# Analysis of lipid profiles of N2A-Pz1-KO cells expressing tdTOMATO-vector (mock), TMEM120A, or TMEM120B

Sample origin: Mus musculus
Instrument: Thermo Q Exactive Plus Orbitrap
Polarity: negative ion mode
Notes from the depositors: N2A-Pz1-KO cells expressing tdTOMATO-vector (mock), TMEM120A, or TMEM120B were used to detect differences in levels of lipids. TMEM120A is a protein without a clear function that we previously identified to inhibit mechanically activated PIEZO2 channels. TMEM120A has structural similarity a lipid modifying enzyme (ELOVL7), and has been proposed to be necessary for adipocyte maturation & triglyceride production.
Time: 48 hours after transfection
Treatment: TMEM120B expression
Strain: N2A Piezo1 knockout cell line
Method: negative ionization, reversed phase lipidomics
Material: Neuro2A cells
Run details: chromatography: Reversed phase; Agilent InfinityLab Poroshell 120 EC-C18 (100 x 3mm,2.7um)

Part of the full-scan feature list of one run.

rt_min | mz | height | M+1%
9.80 | 482.2532 | 6.5e4 | -
9.80 | 1050.6625 | 5.1e4 | -
9.81 | 651.3509 | 1.5e5 | -
9.82 | 527.3545 | 8.9e4 | -
9.82 | 482.3040 | 4.9e4 | -
9.82 | 1143.7203 | 4.8e4 | -
9.83 | 1061.7166 | 1.9e5 | -
9.83 | 466.3300 | 1.6e5 | 31
9.83 | 466.3196 | 1.2e5 | 35
9.83 | 506.3140 | 9.5e4 | -
9.83 | 648.5607 | 6.3e4 | -
9.83 | 273.1859 | 6.0e4 | -
9.83 | 613.3355 | 4.9e4 | -
9.83 | 631.3808 | 1.5e5 | -
9.83 | 272.2311 | 8.0e4 | -
9.83 | 983.6506 | 7.5e4 | 80
9.83 | 477.9590 | 7.3e4 | -
9.83 | 452.2859 | 5.6e4 | -
9.83 | 608.3545 | 5.4e4 | -
9.84 | 1041.6519 | 1.2e5 | 68
9.84 | 1021.7227 | 1.1e5 | -
9.84 | 385.1403 | 6.4e4 | -
9.84 | 315.2346 | 6.2e4 | -
9.84 | 411.2751 | 5.3e4 | -
9.84 | 255.1601 | 5.2e4 | -
9.84 | 377.2522 | 5.1e4 | -
9.85 | 510.3198 | 3.7e5 | 36
9.85 | 536.2518 | 7.2e4 | -
9.85 | 543.3406 | 6.7e4 | -
9.86 | 526.3510 | 2.4e5 | -
9.86 | 704.3741 | 1.8e5 | 32
9.86 | 553.3124 | 1.7e5 | -
9.86 | 602.3820 | 7.5e4 | 45
9.86 | 482.7551 | 4.9e4 | -
9.87 | 712.4414 | 2.2e5 | -
9.87 | 1033.6864 | 8.6e4 | 50
9.87 | 232.0487 | 5.9e4 | -
9.87 | 419.2567 | 4.9e4 | -
9.88 | 271.2278 | 3.8e5 | -
9.88 | 313.0784 | 6.9e4 | -
9.89 | 239.0597 | 1.8e5 | -
9.89 | 724.3038 | 1.4e5 | -
9.89 | 647.5577 | 9.8e4 | -
9.89 | 239.1289 | 7.3e4 | -
9.89 | 596.3564 | 5.1e4 | -
9.90 | 576.3305 | 1.5e5 | -
9.90 | 421.3170 | 1.5e5 | 24
9.90 | 1007.6136 | 1.2e5 | -
9.90 | 777.4218 | 9.3e4 | 51
9.90 | 333.2259 | 5.8e4 | -
9.91 | 399.3227 | 1.1e5 | -
9.91 | 713.4449 | 8.2e4 | -
9.91 | 1009.6656 | 5.2e4 | 53
9.91 | 600.3876 | 5.0e4 | -
9.92 | 432.3695 | 6.3e4 | -
9.92 | 451.3425 | 5.6e4 | -
9.92 | 400.3259 | 5.2e4 | -
9.92 | 232.0487 | 4.8e4 | -
9.93 | 610.3128 | 2.6e5 | -
9.93 | 220.0275 | 2.0e5 | -
9.93 | 516.3222 | 9.0e4 | -
9.93 | 1008.6171 | 6.0e4 | -
9.94 | 786.3784 | 5.7e4 | -
9.94 | 477.2986 | 5.1e4 | -
9.94 | 486.8971 | 4.8e4 | -
9.95 | 464.2863 | 1.2e5 | 18
9.96 | 917.6026 | 5.6e4 | -
9.96 | 512.3353 | 3.7e5 | 24
9.96 | 211.1340 | 2.8e5 | -
9.97 | 696.4092 | 1.7e5 | 44
9.97 | 688.3821 | 9.2e4 | 43
9.97 | 611.3161 | 8.0e4 | -
9.97 | 218.0334 | 5.1e4 | -
9.98 | 520.3017 | 2.2e5 | 30
9.98 | 466.2939 | 1.4e5 | 30
9.98 | 692.3168 | 6.6e4 | -
9.99 | 602.3048 | 6.7e4 | -
10.00 | 226.1894 | 8.0e4 | -
10.01 | 985.6663 | 8.1e4 | 52
10.02 | 516.3092 | 3.1e5 | 29
10.02 | 730.3897 | 1.1e5 | 42
10.03 | 552.3665 | 1.1e5 | -
10.03 | 650.4399 | 7.7e4 | 30
10.03 | 349.2416 | 7.6e4 | -
10.03 | 785.4481 | 6.4e4 | -
10.04 | 648.3856 | 3.2e5 | 35
10.05 | 726.4574 | 7.3e4 | 47
10.05 | 492.3452 | 5.6e4 | -
10.06 | 722.4241 | 5.7e4 | 42
10.07 | 299.0060 | 6.5e4 | -
10.08 | 309.2434 | 1.6e5 | -
10.08 | 595.3807 | 1.4e5 | -
10.09 | 812.3939 | 5.6e4 | -
10.09 | 375.2751 | 8.9e4 | -
10.10 | 771.4324 | 2.1e5 | 37
10.10 | 650.4037 | 5.6e4 | 47
10.11 | 462.2993 | 1.1e5 | 34
10.12 | 466.3021 | 7.8e4 | -
10.14 | 538.3510 | 6.2e4 | -
10.14 | 682.3951 | 5.5e4 | -
